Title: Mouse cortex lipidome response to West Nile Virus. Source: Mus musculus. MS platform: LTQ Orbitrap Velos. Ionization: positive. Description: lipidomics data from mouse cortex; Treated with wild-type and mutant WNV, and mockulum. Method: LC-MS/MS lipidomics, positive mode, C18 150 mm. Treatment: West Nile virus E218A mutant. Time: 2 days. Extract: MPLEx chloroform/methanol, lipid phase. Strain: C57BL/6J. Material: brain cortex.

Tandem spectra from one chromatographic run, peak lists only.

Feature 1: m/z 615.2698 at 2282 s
195.0110:121 239.1734:202 251.0513:132 291.8503:466 295.3705:118 317.1748:346 325.3058:164 358.2649:182 369.2525:371 439.2878:503 489.5462:266 501.3722:442 517.7697:243 530.1144:518 545.5061:166 547.3581:944 567.2821:217 574.1259:313 583.3611:279 597.3975:999 598.1455:247 610.2072:182

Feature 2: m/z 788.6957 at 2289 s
184.0280:54 435.3563:999 603.6375:98 647.4808:176 712.7236:87 730.6227:76 745.5006:61 770.5306:54

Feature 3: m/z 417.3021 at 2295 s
169.9932:80 205.9799:250 214.2422:32 278.2989:41 334.1739:509 399.3630:33 400.2254:999 401.2097:44

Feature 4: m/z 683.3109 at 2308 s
215.1045:107 225.1836:239 236.1693:109 282.0233:138 297.0743:211 319.2084:189 324.1098:102 325.2169:224 329.0322:209 339.1112:215 382.3005:320 393.1172:101 407.2734:193 442.4214:286 463.0590:131 464.5504:236 475.0609:115 489.5433:120 499.4892:225 501.4128:441 502.4600:348 503.7953:145 520.6409:187 562.7042:299 563.6103:310 574.3411:185 584.1575:99 585.1232:327 596.5851:107 599.1318:166 601.1262:188 627.5305:235 647.4624:228 664.6238:308 665.9304:999 666.5944:372

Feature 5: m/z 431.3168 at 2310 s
170.0635:83 206.0172:218 208.9932:33 226.1922:39 292.2733:44 318.8711:162 320.8747:323 348.2293:505 414.2738:999 431.3229:163

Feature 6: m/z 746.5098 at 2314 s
266.3209:40 312.3515:33 364.1909:999 383.2023:636 478.2620:32 506.3659:33 605.5067:323 648.5176:37 703.4325:57 728.4419:482 729.4210:52

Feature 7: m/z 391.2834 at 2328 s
113.0761:256 148.9605:899 166.9299:188 261.1622:189 279.0984:999 373.1479:40

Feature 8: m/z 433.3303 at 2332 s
127.1568:62 208.9391:79 210.9946:108 275.1577:50 289.0964:74 293.2289:106 307.2521:39 318.9138:110 320.9072:999 322.8997:767 350.3079:49 415.3159:56 416.3384:89

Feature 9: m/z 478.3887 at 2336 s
149.0231:191 163.0787:48 209.1161:52 234.1473:53 282.9671:57 336.2698:52 373.1190:74 375.0970:54 460.3354:173 478.3920:999

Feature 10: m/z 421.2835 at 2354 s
155.0199:14 251.1566:16 308.1162:126 309.1321:346 321.1247:134 322.1602:122 350.1719:254 351.1646:26 403.3002:89 421.2793:999

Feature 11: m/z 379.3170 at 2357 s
151.1362:146 165.1977:36 187.0364:52 205.0067:73 207.2109:124 211.0257:85 218.1214:89 223.2042:178 275.1245:79 277.2690:122 293.1721:174 294.0429:57 295.3611:62 319.3015:94 321.0614:215 335.0418:58 347.1679:91 361.1971:999 362.1301:871

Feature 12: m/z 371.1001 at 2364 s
116.9678:250 195.0357:548 268.9493:36 285.0089:86 339.3253:999 340.3287:328

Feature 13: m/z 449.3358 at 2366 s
109.0945:75 111.1193:52 125.0879:95 142.0396:54 165.0958:60 168.1210:173 179.1704:55 182.9557:64 184.0605:72 185.1307:239 252.0873:68 259.1569:63 265.2760:101 275.0541:52 284.3317:66 289.3058:52 290.9993:96 301.2519:81 305.3579:61 332.1514:67 337.3186:112 366.4297:86 386.3119:75 387.4677:72 389.2935:202 390.2440:79 391.4331:189 393.0071:164 401.4159:79 404.1958:301 405.1159:188 431.3387:781 432.3418:999 433.0823:185 434.3355:52 443.3239:111

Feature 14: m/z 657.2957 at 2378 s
154.0295:36 166.0520:45 177.9916:35 179.1781:35 204.1235:489 231.1924:59 274.1006:695 292.0681:999 302.2373:64 311.3376:84 342.2039:52 353.2297:76 366.1566:81 454.2033:229 467.2447:70 479.3311:62 493.1231:40 536.5444:87 550.3187:164 569.3151:70 570.2195:36 572.0108:72 581.4877:88 584.2300:33 591.3065:64 594.8024:41 597.2957:245 599.3669:105 600.4053:67 622.5143:236 638.7139:429 639.7238:340 640.3544:282

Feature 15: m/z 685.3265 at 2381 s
199.0482:37 227.1641:35 240.1064:75 275.2757:47 281.7216:46 341.0967:79 342.0701:203 355.1745:56 356.1369:221 358.9077:35 383.3583:32 399.4153:62 429.1660:502 430.0588:999 445.3464:40 459.4282:42 521.5978:39 591.8470:64 625.5157:73 627.2908:42 643.5279:32 649.3713:33 666.6144:46 668.5131:44

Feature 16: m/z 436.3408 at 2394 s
92.9129:31 98.9842:999 100.9888:34 128.9530:56 149.0227:139 154.1227:108 155.1254:43 171.1485:46 172.1679:34 175.9770:37 210.9492:105 212.9448:56 274.2689:30 295.9028:32 324.2349:41

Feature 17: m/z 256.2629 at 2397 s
81.0563:56 102.1205:123 123.0562:70 130.1048:81 136.9885:80 158.1143:64 178.1584:63 194.9968:68 196.1276:145 198.2308:32 199.1617:66 200.0100:91 211.1404:171 220.1712:335 237.1136:35 238.2260:999 239.1269:312

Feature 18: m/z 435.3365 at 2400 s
98.9841:999 154.1225:84 171.1490:111 208.9529:57 210.9499:213 212.9469:59

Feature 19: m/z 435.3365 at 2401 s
85.0939:57 99.1347:36 127.0607:116 141.0162:137 142.1308:72 171.1172:68 208.9735:33 210.9795:117 212.9131:36 274.9780:39 276.1010:115 277.2021:168 280.1611:33 289.2657:49 290.1487:78 291.1370:148 294.2147:42 295.1695:67 307.2243:33 308.2367:61 309.2912:81 320.9115:305 322.1751:57 322.9761:999 324.0718:90 324.8751:300 375.1817:44 390.0791:44 417.5083:172 418.3948:47

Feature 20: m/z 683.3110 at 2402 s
264.2855:87 299.7616:32 502.5872:126 503.5252:72 598.2595:38 609.3506:47 623.5256:36 665.6214:103 666.3033:999

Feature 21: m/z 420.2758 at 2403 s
321.1594:999 363.2061:74 420.2734:163

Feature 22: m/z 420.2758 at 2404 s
127.1050:41 275.1476:44 276.1692:88 309.1785:116 321.1375:999 350.2256:83 363.1824:39 385.4300:42 402.2801:123 403.3998:89 420.2755:755

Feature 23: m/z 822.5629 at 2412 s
184.0812:184 386.1190:46 496.4405:78 586.4385:145 604.4789:38 681.6083:133 761.5684:40 763.6201:70 766.5505:33 779.4564:89 804.5685:999 805.6277:34

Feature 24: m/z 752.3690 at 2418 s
184.0730:999 185.0773:31 473.3741:39

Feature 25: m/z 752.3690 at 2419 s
183.9873:725 312.1783:108 341.2707:95 342.3860:94 360.3607:80 361.3297:108 363.1715:91 364.3085:85 373.3217:84 392.3581:140 394.3976:71 439.4059:83 473.4549:295 477.4426:82 580.6309:72 591.2729:129 607.8779:103 610.5989:999 611.5854:464 626.5502:72 631.8776:104 646.1343:155 647.3812:81 653.6055:574 654.7218:501 667.1493:157 691.8036:102 693.9219:76 694.5571:85 703.5931:92 707.6785:203 708.5625:113 709.5383:125 733.8993:542 734.6796:211 735.8379:191

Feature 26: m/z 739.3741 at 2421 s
183.9551:211 185.1024:116 270.1006:142 295.2641:159 313.3477:506 321.9724:166 325.3223:299 344.1583:134 375.1567:423 432.2012:159 459.4455:156 499.2422:126 549.6114:182 566.5012:183 589.1450:116 590.5299:139 593.5403:266 597.5752:999 598.6809:446 605.2689:210 615.4339:256 619.8276:138 635.4596:162 640.7522:303 641.6000:428 645.5452:105 654.3094:201 679.3356:167 693.6794:611 694.4805:588 702.6588:197 703.6404:420 704.5363:303 720.5969:536 721.5914:377 722.3881:112

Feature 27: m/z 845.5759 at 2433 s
107.0495:72 110.8816:76 117.0823:76 120.9654:87 164.1410:62 173.9476:64 179.1064:75 182.8045:71 184.0731:849 185.0774:106 191.0874:67 217.1596:130 219.1736:999 219.7666:66 220.8827:67 346.1777:94 492.1363:76 507.2328:75 551.9847:73 626.5688:79 704.4968:80 807.0370:83

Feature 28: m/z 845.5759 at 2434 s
200.1636:35 203.2043:36 217.1465:112 219.0737:171 340.1577:38 346.1854:72 363.9689:53 459.3950:52 506.2874:109 507.2701:77 532.3247:53 560.2833:34 564.2797:999 576.2467:168 632.3579:546 634.1919:50 660.6212:54 662.5812:112 679.5548:47 688.2695:57 704.5916:72 705.6205:45 723.0281:91 743.2732:37 747.5360:35 758.9753:143 759.8975:38 760.6606:56 782.6978:35 785.7626:110 786.5726:123 802.3622:338 811.4050:33 817.0250:48 827.5244:378 828.4606:39

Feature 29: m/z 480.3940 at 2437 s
434.3950:181 435.3226:999 462.3919:40 463.3480:36

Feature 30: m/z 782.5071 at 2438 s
184.0731:263 219.1740:999 260.1640:511 303.1697:209 346.1754:338

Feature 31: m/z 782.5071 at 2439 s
219.1196:54 260.1069:371 303.1370:80 346.0729:410 564.3400:999 599.5326:34 641.5919:109 723.5079:103 764.6547:59

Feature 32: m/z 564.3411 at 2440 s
219.1740:999 260.1640:316 346.1755:273

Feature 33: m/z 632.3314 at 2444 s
163.0991:89 207.9572:114 209.1291:104 263.1902:220 270.0471:117 276.1897:115 285.0754:135 294.3189:111 320.2078:120 333.0331:148 347.2982:275 354.3851:80 404.2737:194 426.1888:234 442.4125:103 482.6997:93 491.3958:115 500.3966:126 520.1290:218 534.7152:195 545.2980:335 547.0121:220 551.0082:89 556.2877:236 558.3970:434 562.2524:366 563.1298:83 567.3318:94 570.6322:93 571.5904:285 572.5388:601 573.4817:828 576.2286:147 590.1650:87 596.4531:210 614.3581:999

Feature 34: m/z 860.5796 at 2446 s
207.9190:75 208.9001:46 421.2106:32 509.1505:50 510.2992:41 511.3574:33 521.2523:49 602.6740:31 652.5649:59 653.8702:110 655.7842:32 673.4281:142 674.6558:82 675.6309:999 691.6172:41 719.5835:96 762.5784:116 772.9276:75 773.6752:414 775.6550:86 790.1345:42 801.5197:72 817.7266:181 823.4841:33 829.1477:55 842.6265:240 843.6532:65

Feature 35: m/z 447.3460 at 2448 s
99.1078:74 125.0838:55 141.1684:478 142.1366:33 156.1752:67 208.0415:122 209.1533:54 240.0626:48 242.1768:67 245.2771:45 264.2002:56 289.1917:455 297.2168:53 307.1862:215 308.1069:46 309.3068:51 330.0489:61 335.3783:51 337.1558:50 351.4262:34 357.2565:75 359.9490:36 362.2481:52 363.0698:139 364.3461:222 365.3687:75 367.4006:30 392.2772:77 397.1478:34 402.1312:81 406.2938:38 415.3230:36 418.9335:73 429.4449:599 430.4052:999 431.3378:395

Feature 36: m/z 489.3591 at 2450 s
206.0404:44 208.0458:61 350.3420:343 388.2763:76 406.2680:253 471.3892:660 472.3405:999 473.3272:112

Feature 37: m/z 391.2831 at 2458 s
71.0586:66 81.0966:95 137.1172:88 149.0794:999 151.0822:54 167.0407:224 191.2195:62 229.1796:75 261.1228:465 263.2141:75 279.1118:958 308.0849:120 317.2436:80 331.2624:75 333.2955:57 349.2042:60 355.3763:34 359.2764:55 364.1633:38 372.4596:117 373.2791:293 374.0500:95 381.8655:46

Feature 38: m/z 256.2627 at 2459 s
60.0332:136 102.0928:164 114.0725:78 116.0826:266 128.9708:179 131.0460:178 138.1658:83 171.0948:51 172.0247:195 173.8632:43 180.1531:137 184.0640:35 196.0917:370 201.1364:214 210.2497:100 213.0103:241 214.0559:89 221.1537:438 228.0029:88 239.1451:999

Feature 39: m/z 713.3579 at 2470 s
234.9879:155 365.3420:122 373.2892:309 416.2280:111 425.2630:193 426.4557:163 439.3964:192 449.3676:134 479.3947:182 506.2472:103 539.3359:131 559.2140:152 571.4875:176 585.4917:158 589.4763:565 593.5682:465 596.2404:147 613.4987:222 614.5440:234 625.2502:150 628.0324:303 631.4118:99 639.4837:372 644.9335:247 649.4784:116 650.3478:999 654.4572:192 669.4396:344 670.5822:291 677.2090:219 681.3647:262 683.3665:183 687.2765:143 694.7017:347 695.7328:519 696.4371:316

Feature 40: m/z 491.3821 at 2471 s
142.0231:35 170.0959:49 181.0590:147 184.1117:61 193.0592:53 208.0696:246 210.0853:178 222.0854:67 350.3412:513 351.3445:40 352.3476:48 390.2732:168 407.2892:50 408.2838:999 436.3588:32 446.3347:36 473.3473:602 474.3313:747
